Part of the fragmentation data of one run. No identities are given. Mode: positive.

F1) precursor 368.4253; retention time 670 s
**50-100%** 368.4255
**10-50%** 324.3267
**0-10%** 79.0551; 88.0781; 90.9780; 123.1143; 127.9720; 151.1451; 183.1864; 184.1708; 185.0973; 188.0734; 190.9057; 214.0260; 222.2288; 256.2676; 265.0291; 284.2928; 312.3229; 325.3239; 325.3638; 328.2028

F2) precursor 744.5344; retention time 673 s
**50-100%** 744.5415
**10-50%** 89.0655; 107.9678; 109.1255; 117.0905; 132.1039; 177.1167; 186.1285; 205.0846; 215.1563; 380.7438; 408.7706; 440.2877; 457.2839; 501.4186; 592.4917; 630.3947; 685.2983; 697.4804; 700.4253; 741.4631; 742.5287

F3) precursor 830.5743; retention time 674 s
**50-100%** 830.5719
**10-50%** 487.3720; 770.5368; 828.5643
**0-10%** 130.1555; 157.1468; 233.1764; 267.1229; 295.1170; 311.2934; 334.1746; 335.1601; 355.0690; 486.3676; 531.3115; 550.9738; 633.9008; 675.4261; 762.4670; 827.5689; 827.6239; 828.6370

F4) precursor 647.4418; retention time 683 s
**50-100%** 587.4336; 647.4457
**10-50%** 132.9884; 150.9322; 193.0519; 213.0755; 234.1763; 258.1511; 261.1622; 363.1706; 380.2518; 406.1869; 424.2155; 474.2841; 535.3235; 536.3127; 562.9940; 588.4178; 589.4382; 589.5541; 591.3519; 645.4894

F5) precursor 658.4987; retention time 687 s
**50-100%** 656.4840; 658.5028
**10-50%** 89.0599; 117.0863; 184.8858; 186.1150; 197.1462; 227.0817; 233.1854; 288.1966; 302.0991; 315.1316; 376.6626; 433.2500; 544.3663; 546.3737; 549.3322; 580.6864; 594.9817; 611.8727; 655.9386; 656.9496

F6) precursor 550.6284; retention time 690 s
**50-100%** 550.6282
**10-50%** 95.0852; 135.0014; 144.0739; 157.0801; 166.0904; 176.0687; 177.0778; 178.0049; 213.1197; 215.1501; 216.9226; 242.9428; 313.1857; 447.1487; 475.8002; 547.3314; 547.3979
**0-10%** 197.1191; 265.2169; 341.1969; 481.2473

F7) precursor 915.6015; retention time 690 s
**50-100%** 915.6017
**10-50%** 200.1196; 309.2425; 329.3130; 351.2244; 389.2447; 486.8736; 912.6473
**0-10%** 90.9765; 295.1917; 307.8911; 344.8604; 415.2406; 419.1955; 673.3790; 743.8771; 747.5306; 762.4533; 775.3245; 832.9850; 870.5846; 879.8179

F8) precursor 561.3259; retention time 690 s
**50-100%** 559.5138
**10-50%** 97.0708; 97.1041; 107.9641; 149.1332; 158.9643; 163.0582; 169.0446; 182.8916; 219.9883; 235.0875; 247.2375; 281.1642; 285.1886; 375.2495; 495.3320; 501.3852; 519.4528; 558.4765; 559.2660; 559.3786; 561.3235

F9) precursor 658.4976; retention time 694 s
**50-100%** 658.4970
**10-50%** 546.3726
**0-10%** 132.9847; 152.9629; 207.0640; 225.0753; 297.2733; 363.2561; 371.1567; 391.8779; 416.2453; 434.2431; 435.2431; 544.3635; 545.1265; 545.3632; 546.4557; 547.3802; 552.3351; 655.5220; 655.9236; 656.4771

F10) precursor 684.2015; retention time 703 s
**50-100%** 225.0432; 239.0937; 341.0166; 355.0686; 359.0298; 360.0311; 429.0880; 430.0865
**10-50%** 147.0659; 149.0492; 162.0488; 167.0557; 221.0857; 240.0983; 281.0463; 285.0116; 299.0616; 343.0082; 361.0287; 362.0243; 619.5208; 684.1973

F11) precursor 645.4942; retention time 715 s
**50-100%** 608.4182
**10-50%** 609.4243
**0-10%** 117.0669; 123.0499; 177.1327; 240.0965; 303.8604; 407.1927; 416.2726; 467.2040; 474.2981; 475.2998; 539.3282; 547.0703; 583.8909; 597.2193; 623.4186; 642.0147; 642.4017; 642.4298; 643.2746; 643.5076

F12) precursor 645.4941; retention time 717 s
**50-100%** 608.4180
**10-50%** 642.4059
**0-10%** 158.9614; 159.9681; 175.1358; 177.1145; 185.0104; 221.1392; 344.9777; 395.8212; 411.1180; 503.3089; 509.3297; 530.3867; 531.2343; 586.4374; 587.5724; 601.4348; 609.4161; 642.4399; 643.6193; 645.4922

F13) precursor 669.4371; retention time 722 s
**50-100%** 669.4388
**10-50%** 87.0457; 215.1676; 255.1582; 270.9748; 281.1109; 283.2583; 310.2816; 311.2928; 312.2914; 331.2061; 342.2148; 357.1429; 587.4580; 621.4817; 627.0197; 650.6390
**0-10%** 122.0140; 257.3029; 287.9986; 453.2436; 510.3094

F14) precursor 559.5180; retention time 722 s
**50-100%** 557.4366; 559.5107
**10-50%** 88.0464; 132.9902; 135.0176; 158.9592; 205.9489; 210.0459; 241.0995; 285.1348; 311.1612; 311.7716; 356.0280; 422.6909; 457.2914; 469.3203; 497.3426; 515.3202; 515.3830; 521.3710; 540.4943; 557.4976

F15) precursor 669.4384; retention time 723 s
**50-100%** 669.4423
**10-50%** 203.1276; 233.8060; 469.2102
**0-10%** 77.9017; 87.0475; 88.0482; 177.1148; 179.0674; 186.0696; 193.1094; 277.1519; 299.3080; 361.8052; 469.1629; 550.9663; 568.3713; 613.1197; 619.1249; 622.6765; 667.2336; 667.4575

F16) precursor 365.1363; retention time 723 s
**50-100%** 91.0524; 136.1216; 179.1418; 183.1860; 190.8508; 206.1144; 250.1247; 273.6944; 324.3177

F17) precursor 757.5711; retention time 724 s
**50-100%** 757.5692
**10-50%** 87.0512; 109.1010; 184.0703; 203.1258; 204.1499; 233.1727; 243.1194; 255.1709; 265.1877; 276.1500; 309.2914; 316.6981; 334.0776; 352.9065; 380.4041; 431.1026; 457.2646; 532.3907; 619.5107; 753.5102; 755.6858

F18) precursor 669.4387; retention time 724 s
**50-100%** 669.4385
**10-50%** 87.0458; 91.0560; 117.0942; 158.9565; 186.1263; 189.1270; 206.8969; 210.8877; 223.1363; 226.0739; 261.1722; 265.2130; 283.2637; 311.2914; 333.2746; 405.2585; 438.2903; 561.3309; 612.8974; 652.2770; 667.5730

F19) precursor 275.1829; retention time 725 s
**50-100%** 175.0640
**10-50%** 133.0519; 146.0600; 146.8476; 147.0682; 176.0659; 184.1139; 188.0681; 211.1736; 275.1809
**0-10%** 104.8634; 115.0541; 148.0715; 160.0688; 163.0757; 174.0572; 176.0368; 189.0759; 201.0748; 231.1142; 256.2673; 258.1579

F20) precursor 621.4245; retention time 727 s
**50-100%** 619.3702
**10-50%** 87.0438; 107.9682; 165.0953; 176.0676; 176.1347; 177.1678; 186.1238; 190.9662; 215.1414; 218.9899; 226.9491; 233.1712; 241.0903; 258.1711; 270.9770; 358.9975; 360.0114; 583.4513; 612.9377; 617.8989; 619.5153

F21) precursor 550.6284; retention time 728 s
**50-100%** 550.6261
**10-50%** 181.1292; 210.0541; 215.0389; 310.2039; 436.3805; 546.8340; 548.3459
**0-10%** 90.9763; 104.9916; 129.9493; 202.1208; 216.9206; 254.2566; 275.1956; 298.2765; 298.3383; 323.1974; 437.2364; 467.2220; 510.9956; 530.8495

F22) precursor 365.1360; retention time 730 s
**50-100%** 90.9729; 107.0882; 111.0828; 166.1599; 184.1659; 184.8896; 242.0548; 281.3115
**10-50%** 95.0874; 137.1188; 162.0498; 162.9925; 233.0017; 331.1561; 344.3149; 349.3223; 351.1208; 352.3922; 362.1919

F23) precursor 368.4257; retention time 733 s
**50-100%** 368.4254
**10-50%** 324.3278; 325.3303
**0-10%** 82.9445; 95.0834; 116.1059; 135.0062; 162.0471; 175.9529; 185.1814; 205.1454; 226.0983; 227.2417; 243.8703; 272.7779; 281.8983; 303.3319; 310.8352; 312.3303; 324.3625; 327.7064; 339.0158

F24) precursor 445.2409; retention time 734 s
**50-100%** 445.2391
**10-50%** 80.9507; 90.9748; 127.1125; 150.0891; 157.0854; 186.9088; 211.1281; 227.0322; 254.0073; 277.1092; 281.2415; 313.1920; 329.9598; 344.9829; 354.2530; 371.2444; 399.2392; 424.4510; 443.3278; 443.3353
**0-10%** 188.0439

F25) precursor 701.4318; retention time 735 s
**50-100%** 701.4323
**10-50%** 106.9504; 162.0548; 175.1260; 216.9242; 228.1328; 233.1656; 263.1688; 270.9819; 307.1527; 314.3188; 388.1128; 438.2905; 467.2174; 525.8483; 549.8436; 552.9151; 645.3568; 698.4518; 698.9484; 699.4044; 699.4786

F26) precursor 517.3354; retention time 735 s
**50-100%** 515.3555
**10-50%** 116.0567; 123.1212; 158.0286; 176.0612; 209.8389; 213.0069; 214.1167; 226.9478; 285.2596; 303.2214; 311.1163; 371.1640; 371.2444; 376.2637; 379.1884; 411.2850; 514.5421; 515.4371; 517.3375
**0-10%** 107.9684; 198.1451

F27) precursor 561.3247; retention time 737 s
**50-100%** 559.3708; 559.5079; 561.3232
**10-50%** 162.0543; 184.8857; 188.0290; 188.9624; 214.8956; 226.9529; 272.8782; 279.1433; 280.2604; 301.0771; 309.3217; 347.2552; 357.1376; 363.1625; 396.8295; 469.3116; 515.3113; 558.4819; 559.3152

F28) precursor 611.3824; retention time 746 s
**50-100%** 609.3358; 611.3879
**10-50%** 87.0553; 89.0674; 107.9677; 148.9262; 175.1354; 186.1203; 200.9632; 200.9830; 201.1491; 216.9315; 244.1578; 265.1509; 283.2684; 311.3246; 319.2099; 372.3383; 409.9852; 479.2733; 576.8777; 609.4064

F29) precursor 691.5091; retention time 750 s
**50-100%** 691.5087
**10-50%** 579.3849; 688.5397; 689.4953
**0-10%** 173.1131; 228.1225; 270.9739; 298.1422; 331.2050; 334.2255; 352.9129; 359.0791; 420.8278; 467.3116; 475.1786; 509.2304; 535.2274; 549.4808; 577.3652; 647.4243; 675.5967; 684.2221

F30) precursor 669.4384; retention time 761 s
**50-100%** 669.4363
**10-50%** 311.3040; 468.2075; 667.5644
**0-10%** 165.0999; 239.2380; 283.2669; 288.0753; 382.0020; 476.4363; 501.3257; 511.5480; 513.4201; 558.9681; 563.3806; 629.5241; 646.4199; 646.4553; 648.6458; 654.4965; 665.5397; 665.7330

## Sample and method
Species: Pseudomonas aeruginosa
MS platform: maXis
This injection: material: bacterial culture
Study: Microbial Demo Data ASM 2017
Accession: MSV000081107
